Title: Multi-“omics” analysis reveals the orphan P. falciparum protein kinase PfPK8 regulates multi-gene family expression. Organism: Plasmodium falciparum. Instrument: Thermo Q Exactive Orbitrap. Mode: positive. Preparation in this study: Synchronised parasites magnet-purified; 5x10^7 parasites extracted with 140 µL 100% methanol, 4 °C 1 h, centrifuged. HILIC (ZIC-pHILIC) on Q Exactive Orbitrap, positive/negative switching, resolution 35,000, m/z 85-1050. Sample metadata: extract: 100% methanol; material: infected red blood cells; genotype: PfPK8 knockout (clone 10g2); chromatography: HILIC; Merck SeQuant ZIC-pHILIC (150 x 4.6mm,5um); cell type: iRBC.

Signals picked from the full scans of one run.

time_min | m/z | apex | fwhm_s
10.18 | 299.712 | 5.0e5 | 14
10.20 | 567.282 | 1.7e5 | 8
10.21 | 235.689 | 7.3e5 | 11
10.21 | 550.249 | 4.4e5 | 15
10.21 | 880.381 | 3.6e5 | 12
10.21 | 200.201 | 1.8e5 | 10
10.23 | 130.966 | 3.0e5 | 8
10.23 | 171.102 | 1.7e5 | 12
10.23 | 212.111 | 1.4e5 | 7
10.24 | 188.111 | 2.8e5 | 9
10.26 | 697.541 | 1.9e5 | 16
10.27 | 88.076 | 3.7e5 | 8
10.27 | 243.105 | 3.4e5 | 12
10.27 | 240.632 | 1.7e5 | 6
10.29 | 277.230 | 5.5e5 | 7
10.29 | 224.128 | 3.9e5 | 8
10.29 | 409.211 | 2.0e5 | 12
10.31 | 300.204 | 2.1e5 | 7
10.32 | 250.119 | 3.8e5 | 16
10.34 | 239.006 | 1.1e6 | 8
10.34 | 148.060 | 7.7e5 | 8
10.34 | 242.115 | 3.0e5 | 15
10.37 | 845.341 | 4.8e5 | 7
10.38 | 1113.134 | 7.1e5 | 6
10.38 | 239.166 | 4.4e5 | 11
10.40 | 339.252 | 2.3e5 | 11
10.43 | 111.044 | 2.1e5 | 19
10.43 | 131.118 | 2.0e5 | 34
10.45 | 1073.952 | 8.9e5 | 15
10.46 | 239.002 | 1.1e6 | 6
10.46 | 1191.999 | 7.4e5 | 8
10.46 | 228.269 | 2.6e5 | 13
10.48 | 112.050 | 2.7e5 | 9
10.49 | 241.076 | 4.5e5 | 6
10.49 | 412.797 | 3.2e5 | 12
10.51 | 1033.436 | 9.7e5 | 7
10.51 | 119.300 | 8.9e5 | 18
10.51 | 1191.835 | 8.1e5 | 8
10.51 | 451.197 | 5.3e5 | 21
10.53 | 455.217 | 1.0e6 | 21
10.53 | 413.289 | 8.7e5 | 6
10.53 | 1271.538 | 8.4e5 | 8
10.53 | 1193.499 | 7.6e5 | 12
10.53 | 977.382 | 6.5e5 | 15
10.53 | 1112.471 | 6.4e5 | 9
10.53 | 221.096 | 6.2e5 | 8
10.53 | 753.259 | 6.1e5 | 16
10.53 | 105.933 | 5.5e5 | 12
10.54 | 835.853 | 8.1e5 | 11
10.54 | 88.075 | 6.9e5 | 16
10.56 | 477.092 | 8.2e5 | 18
10.56 | 243.105 | 5.9e5 | 9
10.56 | 113.107 | 2.7e5 | 15
10.57 | 152.037 | 7.9e5 | 10
10.57 | 1192.166 | 6.7e5 | 11
10.57 | 262.164 | 2.2e5 | 6
10.59 | 477.111 | 1.1e6 | 7
10.59 | 1112.803 | 8.5e5 | 9
10.59 | 146.081 | 7.0e5 | 91
10.59 | 402.267 | 5.5e5 | 9
10.59 | 964.898 | 2.6e5 | 7
10.59 | 299.713 | 2.6e5 | 6
10.60 | 976.387 | 7.2e5 | 16
10.60 | 250.119 | 5.4e5 | 7
10.60 | 599.402 | 2.9e5 | 9
10.62 | 419.214 | 2.3e5 | 11
10.65 | 239.004 | 8.9e5 | 6
10.66 | 239.145 | 1.1e6 | 6
10.66 | 100.076 | 9.0e5 | 275
10.66 | 299.221 | 4.4e5 | 6
10.68 | 789.618 | 4.4e5 | 55
10.68 | 340.304 | 2.7e5 | 15
10.70 | 515.161 | 1.1e6 | 10
10.70 | 259.165 | 9.3e5 | 564
10.70 | 475.222 | 6.8e5 | 11
10.70 | 678.349 | 4.3e5 | 10
10.70 | 161.096 | 3.8e5 | 6
10.70 | 509.418 | 3.7e5 | 9
10.71 | 238.115 | 9.8e5 | 11
10.71 | 250.188 | 3.8e5 | 17
10.71 | 251.164 | 3.6e5 | 19
10.71 | 132.965 | 2.3e5 | 7
10.73 | 499.242 | 4.5e5 | 8
10.73 | 846.398 | 2.4e5 | 8
10.73 | 984.665 | 2.4e5 | 5
10.73 | 262.165 | 1.8e5 | 8
10.73 | 404.185 | 1.6e5 | 4
10.74 | 171.149 | 1.1e6 | 62
10.74 | 956.636 | 3.4e5 | 8
10.74 | 516.163 | 1.9e5 | 6
10.74 | 348.757 | 1.8e5 | 3
10.76 | 788.615 | 8.2e5 | 68
10.76 | 622.286 | 5.7e5 | 14
10.76 | 882.606 | 4.9e5 | 134
10.76 | 556.265 | 4.4e5 | 10
10.76 | 697.543 | 3.6e5 | 6
10.76 | 732.553 | 3.3e5 | 50
10.76 | 517.158 | 1.7e5 | 6
10.76 | 409.212 | 1.7e5 | 7
10.77 | 462.349 | 5.3e5 | 13
